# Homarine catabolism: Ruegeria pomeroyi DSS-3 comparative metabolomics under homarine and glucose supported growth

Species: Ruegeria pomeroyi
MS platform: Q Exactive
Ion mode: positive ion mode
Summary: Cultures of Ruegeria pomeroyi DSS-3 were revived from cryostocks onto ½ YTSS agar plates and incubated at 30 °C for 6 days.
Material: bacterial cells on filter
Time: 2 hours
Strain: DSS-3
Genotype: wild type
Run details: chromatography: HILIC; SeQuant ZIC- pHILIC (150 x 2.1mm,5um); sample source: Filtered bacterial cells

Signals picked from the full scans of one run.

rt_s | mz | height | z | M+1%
247 | 136.1061 | 2.7e4 | - | -
247 | 156.1384 | 2.2e4 | - | -
247 | 135.0665 | 2.1e4 | - | -
247 | 153.0771 | 1.9e4 | - | -
247 | 149.0823 | 1.6e4 | - | -
248 | 180.1211 | 1.4e5 | - | -
248 | 132.0778 | 5.3e4 | - | -
248 | 163.0946 | 4.0e4 | - | -
248 | 182.1342 | 3.7e4 | - | -
248 | 380.3371 | 1.8e4 | - | -
248 | 204.1234 | 1.7e4 | - | -
248 | 212.1646 | 1.6e4 | - | -
249 | 144.1748 | 1.9e5 | 1 | 10
249 | 552.8709 | 1.7e4 | - | -
250 | 315.3007 | 4.9e4 | - | -
250 | 128.0708 | 4.7e4 | - | -
250 | 186.1854 | 2.1e4 | - | -
251 | 103.0871 | 1.4e5 | - | -
251 | 125.0824 | 8.7e4 | - | -
251 | 137.0823 | 2.0e4 | - | -
252 | 95.0245 | 1.4e5 | - | -
252 | 69.0455 | 2.9e4 | - | -
252 | 228.1231 | 1.7e4 | - | -
252 | 350.3264 | 1.6e4 | - | -
253 | 170.0925 | 2.5e4 | - | -
253 | 257.1498 | 1.9e4 | - | -
255 | 150.0775 | 8.7e4 | - | -
255 | 234.0671 | 1.7e4 | - | -
255 | 231.2513 | 1.6e4 | - | -
258 | 222.1489 | 2.6e4 | - | -
258 | 160.1333 | 2.4e4 | - | -
259 | 164.1071 | 1.6e4 | - | -
264 | 300.2894 | 1.8e4 | - | -
266 | 107.9672 | 7.4e4 | - | -
266 | 151.0915 | 2.0e4 | - | -
266 | 148.9935 | 2.0e4 | - | -
267 | 330.2639 | 1.5e4 | - | -
268 | 181.1020 | 1.3e5 | - | -
268 | 123.9410 | 1.7e4 | - | -
268 | 192.9446 | 1.6e4 | - | -
